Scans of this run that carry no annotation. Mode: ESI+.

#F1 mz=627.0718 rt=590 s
(117.086 50)
(331.193 36)
(347.192 43)
(359.210 37)
(380.228 46)
(388.227 55)
(389.234 80)
(405.227 68)
(417.246 43)
(417.749 42)
(438.269 76)
(446.265 62)
(446.769 46)
(447.274 100)
(475.285 42)
(504.806 37)
(505.315 52)
(579.349 35)

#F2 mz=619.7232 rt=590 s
(87.040 1)
(108.081 2)
(117.084 1)
(175.124 1)
(233.165 1)
(347.190 1)
(351.205 1)
(389.233 2)
(409.245 1)
(447.272 3)
(453.275 1)
(477.280 1)
(505.311 2)
(539.985 1)
(563.351 1)
(564.352 1)
(593.356 1)
(619.722 100)

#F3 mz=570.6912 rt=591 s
(79.064 1)
(108.079 2)
(117.088 2)
(162.989 2)
(301.146 1)
(371.217 2)
(380.226 1)
(389.236 2)
(409.246 2)
(447.271 2)
(448.279 1)
(503.291 1)
(505.318 3)
(506.312 1)
(525.328 1)
(556.342 1)
(563.352 2)
(570.691 100)

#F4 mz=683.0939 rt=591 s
(108.081 1)
(115.070 2)
(117.085 2)
(133.081 1)
(175.124 1)
(331.191 1)
(361.204 2)
(389.229 1)
(405.221 1)
(419.240 2)
(433.254 1)
(446.272 1)
(449.253 1)
(634.388 1)
(634.734 1)
(679.425 2)
(680.746 1)
(683.093 100)

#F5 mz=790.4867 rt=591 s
(115.068 2)
(166.083 2)
(197.105 2)
(323.179 2)
(404.221 2)
(409.253 2)
(425.246 2)
(462.252 2)
(519.311 2)
(571.832 2)
(711.411 2)
(727.120 2)
(741.788 3)
(742.115 5)
(746.127 3)
(746.460 4)
(746.794 2)
(790.489 100)

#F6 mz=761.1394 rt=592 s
(108.080 2)
(115.070 2)
(117.086 2)
(133.079 2)
(360.195 2)
(365.202 1)
(454.258 2)
(476.277 1)
(497.295 2)
(521.305 2)
(563.327 2)
(697.421 2)
(712.106 3)
(712.441 7)
(712.778 5)
(713.106 2)
(725.427 2)
(761.140 100)

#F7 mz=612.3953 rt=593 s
(117.086 83)
(313.185 75)
(351.209 60)
(361.202 52)
(366.213 64)
(380.229 58)
(389.232 79)
(390.237 63)
(395.230 79)
(409.247 51)
(419.241 82)
(424.253 100)
(438.267 95)
(447.273 99)
(453.277 43)
(477.281 79)
(482.292 55)
(505.309 61)

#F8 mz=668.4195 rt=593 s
(117.086 2)
(133.080 1)
(157.117 1)
(233.166 1)
(331.195 1)
(389.231 2)
(424.252 2)
(447.268 1)
(449.251 1)
(453.268 2)
(475.282 1)
(482.293 2)
(505.308 2)
(563.352 1)
(619.384 1)
(651.399 2)
(665.409 1)
(668.419 100)

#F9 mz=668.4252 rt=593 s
(115.072 2)
(117.087 2)
(361.207 2)
(388.228 1)
(391.217 1)
(395.234 2)
(419.240 2)
(433.262 1)
(446.266 1)
(447.273 1)
(489.296 1)
(505.316 1)
(535.329 1)
(563.362 2)
(620.059 2)
(621.388 1)
(665.421 1)
(668.424 100)

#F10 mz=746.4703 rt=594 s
(115.073 2)
(133.084 2)
(367.204 2)
(391.212 1)
(435.234 2)
(526.318 1)
(541.325 1)
(565.332 2)
(637.390 2)
(683.093 2)
(697.440 4)
(697.773 3)
(698.113 4)
(698.441 2)
(698.777 2)
(727.122 2)
(744.120 2)
(746.471 100)

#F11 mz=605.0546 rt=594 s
(108.084 1)
(117.087 2)
(137.102 1)
(157.116 1)
(175.128 1)
(299.169 1)
(313.187 1)
(371.226 2)
(389.238 2)
(433.265 2)
(438.268 1)
(447.277 3)
(491.307 2)
(505.319 2)
(549.343 2)
(563.353 1)
(603.378 2)
(605.053 100)

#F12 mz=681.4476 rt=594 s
(117.087 59)
(389.234 65)
(403.238 52)
(432.254 72)
(432.753 45)
(447.275 84)
(461.272 50)
(490.292 62)
(505.316 59)
(506.326 48)
(548.335 48)
(563.357 47)
(621.396 57)
(667.401 44)
(677.754 72)
(678.092 60)
(678.425 100)
(679.426 68)

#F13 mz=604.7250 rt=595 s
(117.089 2)
(175.127 1)
(233.169 1)
(313.196 2)
(317.188 1)
(371.227 1)
(373.231 1)
(389.239 2)
(431.274 1)
(433.265 2)
(438.777 1)
(447.281 3)
(448.286 1)
(460.290 1)
(505.316 2)
(549.345 1)
(563.364 1)
(604.725 100)

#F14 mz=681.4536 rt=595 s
(117.088 85)
(331.199 41)
(389.239 82)
(403.234 43)
(409.254 47)
(432.259 52)
(447.279 100)
(490.300 56)
(548.338 42)
(563.361 58)
(609.365 44)
(621.399 58)
(667.411 61)
(677.764 86)
(678.095 59)
(678.428 66)
(678.764 55)
(679.436 68)

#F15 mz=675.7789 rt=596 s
(117.089 74)
(175.128 57)
(319.163 60)
(374.217 52)
(377.205 72)
(380.233 62)
(380.735 62)
(389.239 89)
(403.234 100)
(403.740 52)
(409.255 79)
(432.258 99)
(438.274 55)
(447.282 79)
(461.278 78)
(563.358 55)
(621.400 60)
(653.760 57)

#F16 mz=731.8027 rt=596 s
(99.076 1)
(117.089 2)
(151.079 2)
(359.217 1)
(410.241 1)
(419.249 2)
(439.266 1)
(446.774 1)
(453.775 1)
(463.270 2)
(477.284 1)
(505.320 1)
(682.774 3)
(683.105 4)
(683.437 3)
(683.773 2)
(725.438 1)
(731.804 100)

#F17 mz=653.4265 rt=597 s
(87.043 1)
(99.079 1)
(115.072 2)
(117.090 2)
(361.208 1)
(388.233 2)
(389.241 2)
(405.239 1)
(417.253 1)
(445.266 1)
(446.277 2)
(447.283 3)
(475.292 1)
(505.323 2)
(563.361 2)
(621.406 2)
(622.415 1)
(653.427 100)

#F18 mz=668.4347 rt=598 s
(117.088 1)
(175.129 1)
(380.238 1)
(381.225 1)
(389.242 2)
(391.223 1)
(410.250 1)
(439.268 1)
(447.285 2)
(449.264 1)
(468.293 1)
(505.324 1)
(506.319 1)
(526.329 1)
(565.340 1)
(621.407 1)
(623.388 1)
(668.435 100)

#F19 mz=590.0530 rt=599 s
(117.090 1)
(175.130 2)
(186.120 1)
(313.193 1)
(331.202 1)
(380.739 1)
(387.223 1)
(389.244 2)
(409.259 1)
(438.275 1)
(447.283 3)
(448.287 1)
(496.316 1)
(505.325 2)
(525.335 1)
(545.847 1)
(563.365 2)
(590.052 100)

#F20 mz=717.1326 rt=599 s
(99.079 1)
(117.088 1)
(133.084 1)
(175.130 1)
(410.240 1)
(419.252 1)
(424.260 1)
(447.281 1)
(453.281 1)
(477.296 1)
(521.323 1)
(651.417 1)
(665.431 1)
(668.434 3)
(668.769 2)
(682.427 1)
(709.458 1)
(717.132 100)

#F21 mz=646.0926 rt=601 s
(117.087 52)
(313.187 42)
(359.210 54)
(371.230 49)
(380.236 72)
(388.231 76)
(389.237 69)
(405.234 66)
(409.256 77)
(409.756 42)
(417.253 89)
(438.273 51)
(446.269 58)
(447.280 81)
(463.274 53)
(475.291 100)
(504.313 45)
(505.322 50)

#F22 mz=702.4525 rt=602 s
(117.086 1)
(233.166 1)
(388.231 1)
(395.241 2)
(419.247 1)
(432.261 1)
(446.271 1)
(446.769 1)
(463.273 1)
(477.284 1)
(482.303 1)
(493.286 1)
(537.311 1)
(653.418 2)
(653.757 1)
(654.096 1)
(699.452 1)
(702.452 100)

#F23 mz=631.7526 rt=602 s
(117.088 65)
(313.185 58)
(380.237 68)
(389.240 90)
(395.237 88)
(402.244 67)
(409.254 62)
(419.250 86)
(424.259 94)
(438.273 72)
(447.281 100)
(453.279 59)
(453.782 85)
(460.287 65)
(477.290 84)
(482.298 86)
(505.320 63)
(511.321 66)

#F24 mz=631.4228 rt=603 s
(117.088 56)
(313.191 59)
(361.216 59)
(380.237 56)
(389.245 63)
(395.244 100)
(409.258 82)
(419.252 71)
(424.266 57)
(431.270 55)
(438.277 55)
(447.286 96)
(453.282 76)
(467.302 55)
(482.304 48)
(482.803 58)
(505.328 57)
(563.365 49)

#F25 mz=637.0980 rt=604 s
(117.088 48)
(175.129 57)
(255.151 70)
(389.240 100)
(395.241 49)
(401.245 48)
(409.256 54)
(424.263 60)
(438.277 50)
(447.282 98)
(453.783 64)
(505.321 81)
(535.329 49)
(563.371 59)
(593.373 65)
(621.405 78)
(635.153 79)
(635.400 82)

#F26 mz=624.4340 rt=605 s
(117.093 1)
(175.135 2)
(299.187 1)
(371.252 1)
(373.243 1)
(375.244 1)
(389.257 1)
(402.263 2)
(433.287 1)
(438.290 1)
(447.302 2)
(505.343 2)
(549.371 2)
(563.388 2)
(607.414 1)
(621.430 2)
(622.041 6)
(624.433 100)

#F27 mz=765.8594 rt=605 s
(151.084 2)
(347.209 2)
(359.223 1)
(381.238 1)
(403.254 1)
(417.269 1)
(419.269 2)
(461.307 1)
(468.301 1)
(519.334 2)
(579.387 1)
(599.400 1)
(702.145 1)
(716.828 3)
(717.158 4)
(717.493 5)
(717.829 2)
(765.860 100)

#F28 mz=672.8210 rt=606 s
(108.091 2)
(117.096 2)
(331.226 2)
(388.264 1)
(391.251 1)
(405.264 2)
(419.283 2)
(433.299 2)
(447.315 2)
(463.313 1)
(491.344 2)
(563.409 2)
(621.450 2)
(624.119 2)
(624.461 2)
(625.116 1)
(670.502 1)
(672.820 100)

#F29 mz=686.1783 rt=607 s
(117.097 44)
(389.272 60)
(391.251 47)
(409.285 45)
(410.275 61)
(431.300 45)
(438.310 48)
(439.298 57)
(447.313 100)
(449.296 43)
(468.324 58)
(497.347 55)
(526.370 43)
(563.406 52)
(639.134 42)
(682.486 44)
(682.821 45)
(683.157 51)

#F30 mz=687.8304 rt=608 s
(381.258 1)
(389.269 1)
(409.285 1)
(410.275 1)
(438.311 1)
(439.298 1)
(447.316 1)
(449.295 1)
(467.328 1)
(468.322 1)
(497.342 1)
(505.359 1)
(526.366 1)
(621.447 1)
(623.431 1)
(681.476 1)
(686.219 1)
(687.831 100)

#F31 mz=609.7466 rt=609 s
(117.091 1)
(175.132 1)
(233.173 1)
(313.197 1)
(351.228 1)
(389.250 2)
(409.265 2)
(409.770 1)
(429.282 1)
(438.286 1)
(447.295 3)
(448.294 1)
(467.307 1)
(505.338 2)
(525.344 1)
(563.376 1)
(564.381 1)
(609.746 100)

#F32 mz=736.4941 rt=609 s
(115.075 1)
(117.091 2)
(175.132 1)
(388.239 1)
(410.251 1)
(417.258 1)
(424.272 1)
(431.271 1)
(439.279 1)
(463.288 1)
(468.292 1)
(497.310 1)
(504.324 1)
(687.463 2)
(687.797 4)
(688.123 3)
(688.465 1)
(736.494 100)

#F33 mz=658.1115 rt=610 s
(108.085 2)
(115.078 1)
(117.091 3)
(157.122 1)
(233.173 1)
(380.246 2)
(389.250 2)
(429.285 2)
(438.287 2)
(447.291 1)
(453.292 2)
(477.307 2)
(505.331 2)
(563.372 1)
(609.746 2)
(621.416 1)
(637.415 1)
(658.110 100)

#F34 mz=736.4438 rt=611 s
(99.071 1)
(117.083 1)
(388.218 1)
(395.221 1)
(431.249 1)
(446.249 1)
(467.271 1)
(483.264 1)
(490.282 1)
(504.296 1)
(512.792 1)
(519.803 1)
(651.386 1)
(687.414 1)
(687.749 1)
(688.079 1)
(688.426 1)
(736.444 100)

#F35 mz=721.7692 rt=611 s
(115.066 2)
(175.124 1)
(388.217 1)
(417.236 2)
(424.242 2)
(453.770 1)
(475.275 1)
(475.779 1)
(593.355 1)
(623.361 1)
(658.052 1)
(672.734 2)
(673.078 3)
(673.411 4)
(673.743 2)
(674.078 2)
(702.090 1)
(721.771 100)

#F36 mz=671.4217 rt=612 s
(117.082 39)
(371.214 41)
(380.220 42)
(388.216 64)
(389.223 74)
(409.237 49)
(446.254 54)
(446.758 42)
(447.262 100)
(467.276 45)
(475.275 47)
(504.293 56)
(505.298 86)
(533.305 41)
(563.339 68)
(621.376 42)
(637.368 48)
(668.402 45)

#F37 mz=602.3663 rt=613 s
(117.081 50)
(175.115 33)
(313.169 57)
(351.195 41)
(371.211 37)
(380.212 63)
(389.218 64)
(409.235 65)
(409.731 40)
(438.248 77)
(438.751 31)
(447.254 100)
(448.258 37)
(467.268 35)
(496.283 54)
(505.291 61)
(525.299 34)
(563.327 33)

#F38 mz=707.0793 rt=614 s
(89.052 1)
(117.081 1)
(175.117 1)
(361.188 1)
(395.212 1)
(409.222 1)
(417.224 1)
(419.223 1)
(435.213 1)
(447.249 1)
(477.262 1)
(483.265 1)
(651.369 1)
(658.049 3)
(658.381 2)
(658.717 2)
(659.051 2)
(707.079 100)

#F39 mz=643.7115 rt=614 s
(115.066 1)
(117.081 1)
(175.115 2)
(233.151 2)
(255.133 1)
(331.178 1)
(342.188 1)
(371.207 2)
(389.215 3)
(431.236 3)
(433.240 2)
(447.252 3)
(496.283 1)
(505.287 3)
(563.326 2)
(607.350 2)
(621.359 2)
(643.710 100)

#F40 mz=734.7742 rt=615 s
(117.080 53)
(389.218 36)
(396.203 37)
(409.227 53)
(425.225 67)
(438.245 46)
(447.253 44)
(454.240 38)
(467.269 40)
(505.290 52)
(512.274 40)
(541.298 42)
(570.312 47)
(621.364 42)
(692.400 36)
(731.082 100)
(731.415 81)
(731.756 81)

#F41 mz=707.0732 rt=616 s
(117.079 1)
(402.217 1)
(409.220 1)
(410.217 1)
(424.226 1)
(446.239 1)
(447.249 1)
(468.250 1)
(468.753 1)
(482.759 1)
(505.282 1)
(526.289 1)
(621.353 1)
(658.041 1)
(658.382 2)
(659.045 1)
(679.391 1)
(707.074 100)

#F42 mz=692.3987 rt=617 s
(366.188 1)
(389.213 1)
(433.232 2)
(446.246 1)
(446.743 1)
(447.245 2)
(463.237 1)
(511.287 2)
(521.270 2)
(533.289 2)
(579.310 1)
(593.320 1)
(643.370 2)
(643.702 3)
(644.038 3)
(689.397 1)
(689.713 1)
(692.398 100)

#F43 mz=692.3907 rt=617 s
(117.077 1)
(175.115 1)
(233.149 1)
(409.219 1)
(417.219 1)
(419.210 1)
(446.234 1)
(447.238 2)
(504.267 1)
(505.276 1)
(521.270 1)
(535.279 1)
(643.697 2)
(644.027 2)
(644.368 1)
(675.611 1)
(679.384 2)
(692.390 100)

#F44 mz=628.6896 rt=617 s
(108.074 1)
(117.077 2)
(175.110 2)
(331.170 1)
(371.193 1)
(380.201 2)
(389.207 2)
(390.204 1)
(438.240 2)
(438.747 1)
(447.239 3)
(505.283 2)
(563.311 1)
(564.309 2)
(609.341 1)
(621.349 2)
(622.350 2)
(628.688 100)

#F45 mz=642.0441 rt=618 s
(117.078 72)
(344.180 62)
(375.192 85)
(380.204 61)
(389.205 94)
(402.216 78)
(431.228 70)
(433.225 59)
(438.736 53)
(447.244 81)
(460.249 100)
(467.257 59)
(489.265 63)
(491.259 58)
(505.275 76)
(518.282 59)
(563.314 62)
(621.347 71)

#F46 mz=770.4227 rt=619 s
(117.077 2)
(361.173 2)
(381.184 2)
(424.219 1)
(432.215 2)
(621.349 2)
(692.047 2)
(692.388 2)
(706.718 1)
(707.065 2)
(707.396 2)
(721.389 3)
(721.724 7)
(722.074 4)
(722.398 3)
(722.728 2)
(740.744 2)
(770.423 100)

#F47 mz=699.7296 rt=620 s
(133.070 45)
(352.171 46)
(359.175 48)
(381.192 79)
(391.185 49)
(409.212 48)
(439.221 100)
(467.251 51)
(468.240 86)
(468.741 50)
(497.256 47)
(505.270 63)
(526.276 80)
(526.775 50)
(643.354 50)
(643.688 79)
(677.718 56)
(678.367 47)

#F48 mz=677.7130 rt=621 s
(117.078 1)
(361.178 1)
(380.200 1)
(389.204 2)
(419.213 2)
(424.221 2)
(447.240 2)
(482.255 1)
(621.344 1)
(629.015 2)
(629.346 2)
(629.689 1)
(651.361 1)
(674.860 1)
(675.113 2)
(675.358 2)
(675.613 1)
(677.713 100)

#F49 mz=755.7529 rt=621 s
(87.033 1)
(157.104 1)
(175.112 1)
(438.242 1)
(475.247 1)
(637.334 1)
(665.365 1)
(692.048 1)
(692.388 2)
(692.725 1)
(701.718 1)
(706.716 1)
(707.059 3)
(707.396 3)
(707.729 4)
(708.056 2)
(752.739 1)
(755.752 100)

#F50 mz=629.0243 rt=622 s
(117.077 1)
(175.112 1)
(331.171 1)
(351.187 1)
(371.197 1)
(380.202 1)
(389.207 2)
(409.219 2)
(438.239 1)
(447.242 2)
(467.255 1)
(467.760 1)
(496.272 1)
(505.279 2)
(563.315 1)
(621.351 1)
(622.355 1)
(629.024 100)

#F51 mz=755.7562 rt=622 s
(99.070 2)
(117.077 2)
(391.183 1)
(395.192 1)
(403.205 1)
(431.224 1)
(447.245 2)
(511.276 1)
(629.013 1)
(677.384 1)
(692.047 1)
(692.387 1)
(706.728 2)
(707.064 1)
(707.398 2)
(707.729 2)
(737.419 2)
(755.757 100)

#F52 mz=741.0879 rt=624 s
(117.079 2)
(313.164 1)
(389.210 1)
(417.709 1)
(432.225 1)
(446.239 2)
(460.252 1)
(461.746 1)
(526.788 1)
(563.318 1)
(677.392 1)
(692.060 2)
(692.393 4)
(692.728 5)
(693.057 2)
(693.393 1)
(737.416 1)
(741.089 100)

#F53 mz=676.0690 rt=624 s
(361.180 64)
(366.185 45)
(389.210 71)
(395.211 49)
(424.225 54)
(447.244 77)
(453.244 66)
(477.252 48)
(482.263 59)
(505.282 57)
(511.282 50)
(563.320 47)
(621.351 58)
(628.691 90)
(629.027 100)
(629.364 53)
(629.691 48)
(651.360 44)

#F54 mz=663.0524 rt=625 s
(117.080 2)
(157.109 2)
(175.116 2)
(233.154 2)
(375.197 1)
(380.207 1)
(389.210 2)
(402.226 1)
(431.234 2)
(433.236 1)
(438.749 2)
(447.249 2)
(460.257 2)
(460.760 1)
(563.319 1)
(622.355 1)
(644.044 2)
(663.052 100)

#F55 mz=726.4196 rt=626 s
(206.115 1)
(395.214 2)
(424.229 1)
(445.234 1)
(497.271 1)
(505.283 2)
(540.798 1)
(555.805 1)
(593.330 1)
(628.686 1)
(665.371 1)
(677.389 4)
(677.730 4)
(678.060 5)
(678.396 2)
(678.727 2)
(679.396 2)
(726.420 100)

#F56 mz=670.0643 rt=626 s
(205.125 53)
(361.184 73)
(395.209 65)
(402.219 55)
(409.227 65)
(419.220 71)
(424.232 76)
(431.238 63)
(438.239 94)
(447.249 63)
(453.250 100)
(467.265 59)
(477.259 50)
(482.268 95)
(505.283 53)
(511.286 80)
(554.316 54)
(667.623 54)

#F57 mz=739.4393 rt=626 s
(117.078 59)
(151.071 55)
(233.153 49)
(389.213 61)
(432.231 50)
(438.244 43)
(447.250 53)
(461.249 57)
(467.761 54)
(497.278 42)
(519.282 43)
(621.352 50)
(692.401 86)
(692.734 72)
(725.396 42)
(735.748 83)
(736.083 64)
(736.413 100)

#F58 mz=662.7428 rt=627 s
(117.083 2)
(175.124 1)
(373.217 1)
(375.210 1)
(389.227 1)
(402.232 1)
(431.253 1)
(433.252 1)
(438.258 1)
(447.267 2)
(460.268 2)
(489.292 1)
(491.285 1)
(505.306 1)
(563.340 1)
(607.364 2)
(622.383 1)
(662.742 100)

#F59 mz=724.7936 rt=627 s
(117.083 19)
(197.103 19)
(381.216 20)
(389.226 19)
(439.247 23)
(460.772 18)
(468.776 18)
(477.274 19)
(497.787 20)
(505.305 19)
(526.311 22)
(677.418 100)
(677.750 75)
(678.085 61)
(678.416 41)
(721.436 35)
(721.770 46)
(722.108 32)

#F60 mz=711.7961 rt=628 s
(115.072 1)
(175.128 1)
(395.234 2)
(409.252 2)
(417.252 2)
(419.247 1)
(433.267 2)
(447.279 2)
(505.322 1)
(662.769 4)
(663.096 5)
(663.433 4)
(663.770 2)
(679.179 1)
(679.442 2)
(692.448 1)
(709.715 1)
(711.797 100)

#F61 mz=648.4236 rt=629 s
(108.081 3)
(115.071 2)
(117.088 1)
(186.118 2)
(331.201 2)
(371.228 2)
(380.234 2)
(387.219 1)
(389.238 4)
(409.252 2)
(438.273 2)
(447.282 3)
(496.314 1)
(505.320 3)
(563.362 2)
(621.402 2)
(645.653 2)
(648.423 100)

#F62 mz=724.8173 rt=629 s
(117.088 50)
(175.129 40)
(389.238 39)
(391.218 38)
(410.247 45)
(439.265 42)
(447.279 63)
(507.297 36)
(555.845 36)
(563.358 44)
(621.407 50)
(677.435 100)
(677.774 87)
(678.105 55)
(678.441 52)
(721.127 42)
(721.463 42)
(721.790 44)

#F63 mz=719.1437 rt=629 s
(117.088 35)
(352.201 37)
(380.238 39)
(389.240 45)
(409.249 41)
(410.244 50)
(438.270 41)
(439.264 48)
(449.261 44)
(468.289 46)
(526.325 46)
(662.763 84)
(663.099 100)
(663.430 41)
(663.766 45)
(677.433 54)
(677.763 50)
(716.786 37)

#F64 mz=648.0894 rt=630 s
(117.087 1)
(331.200 1)
(351.214 1)
(380.233 1)
(389.240 3)
(409.251 1)
(438.274 2)
(438.778 2)
(447.278 3)
(448.279 1)
(467.296 2)
(496.317 1)
(505.318 2)
(563.360 2)
(621.400 2)
(645.653 1)
(645.901 2)
(648.090 100)

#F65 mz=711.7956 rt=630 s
(117.088 1)
(175.131 1)
(373.223 1)
(388.231 1)
(389.242 1)
(409.249 1)
(417.252 1)
(447.280 1)
(475.296 1)
(505.321 1)
(533.335 1)
(621.400 1)
(662.762 1)
(663.099 2)
(663.429 2)
(663.767 1)
(679.447 1)
(711.797 100)

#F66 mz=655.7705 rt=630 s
(117.087 68)
(179.110 41)
(373.227 43)
(380.739 42)
(389.240 79)
(402.245 86)
(409.254 82)
(409.755 48)
(431.266 65)
(431.767 41)
(433.266 72)
(438.275 79)
(447.279 100)
(460.287 41)
(460.790 57)
(467.299 72)
(489.305 68)
(496.316 84)

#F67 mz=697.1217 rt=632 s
(99.078 1)
(117.086 2)
(357.222 1)
(361.213 1)
(389.237 1)
(424.261 2)
(429.277 1)
(453.285 1)
(496.317 1)
(505.322 2)
(511.324 1)
(648.085 2)
(648.419 3)
(648.758 3)
(649.091 2)
(651.408 1)
(677.439 2)
(697.121 100)

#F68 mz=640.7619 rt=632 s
(117.088 35)
(186.118 41)
(380.234 69)
(380.737 34)
(389.242 80)
(409.257 84)
(409.755 55)
(438.276 100)
(438.776 35)
(447.282 69)
(467.297 62)
(467.796 39)
(496.819 35)
(505.321 44)
(525.335 33)
(554.353 33)
(563.362 43)
(621.405 41)

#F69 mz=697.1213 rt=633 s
(380.236 1)
(389.241 2)
(395.240 2)
(409.252 1)
(424.258 2)
(438.776 1)
(453.782 1)
(477.294 1)
(505.320 1)
(511.318 1)
(621.404 1)
(648.091 1)
(648.421 4)
(648.755 4)
(649.089 1)
(649.428 1)
(679.443 1)
(697.121 100)

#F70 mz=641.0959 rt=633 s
(117.088 74)
(175.127 46)
(233.170 39)
(313.189 36)
(351.214 48)
(380.234 98)
(389.240 100)
(409.256 91)
(438.275 93)
(438.777 51)
(447.280 74)
(467.295 54)
(467.799 41)
(496.313 46)
(505.318 36)
(525.334 41)
(525.838 38)
(563.363 44)

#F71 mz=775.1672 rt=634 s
(133.082 2)
(386.233 2)
(431.769 2)
(435.242 2)
(453.279 3)
(453.786 2)
(483.289 2)
(555.354 2)
(663.110 3)
(696.795 2)
(709.454 2)
(711.452 5)
(726.133 4)
(726.470 9)
(726.809 7)
(727.463 3)
(737.739 2)
(775.168 100)

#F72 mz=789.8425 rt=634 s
(99.077 2)
(351.219 2)
(389.232 2)
(425.245 2)
(432.257 2)
(592.863 2)
(648.077 3)
(679.432 2)
(696.779 5)
(697.110 5)
(697.454 3)
(711.466 4)
(711.791 2)
(741.153 3)
(741.486 3)
(741.813 3)
(745.840 2)
(789.843 100)

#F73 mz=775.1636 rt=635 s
(117.091 2)
(197.110 1)
(351.715 1)
(461.276 1)
(505.321 1)
(533.839 1)
(548.345 1)
(570.356 1)
(696.779 2)
(711.443 1)
(711.794 1)
(726.137 2)
(726.467 3)
(726.798 5)
(727.137 2)
(737.480 1)
(771.984 1)
(775.164 100)

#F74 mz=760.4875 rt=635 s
(417.246 2)
(463.276 2)
(490.297 2)
(504.313 2)
(511.321 2)
(648.088 4)
(648.428 2)
(696.784 2)
(697.109 2)
(709.446 2)
(710.451 2)
(711.460 7)
(711.793 9)
(712.126 11)
(712.456 4)
(712.800 4)
(741.141 4)
(760.490 100)

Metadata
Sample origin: Mus musculus
Acquired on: maXis
Study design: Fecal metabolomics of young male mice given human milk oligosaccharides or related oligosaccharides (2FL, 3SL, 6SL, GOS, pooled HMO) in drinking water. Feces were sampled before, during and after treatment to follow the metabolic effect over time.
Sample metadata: method: C18 reverse phase, positive ESI LC-MS/MS; treatment: GOS in drinking water; material: feces; treatment stage: Treatment; time: day of treatment: d2
Keywords: Metabolomics
Accession: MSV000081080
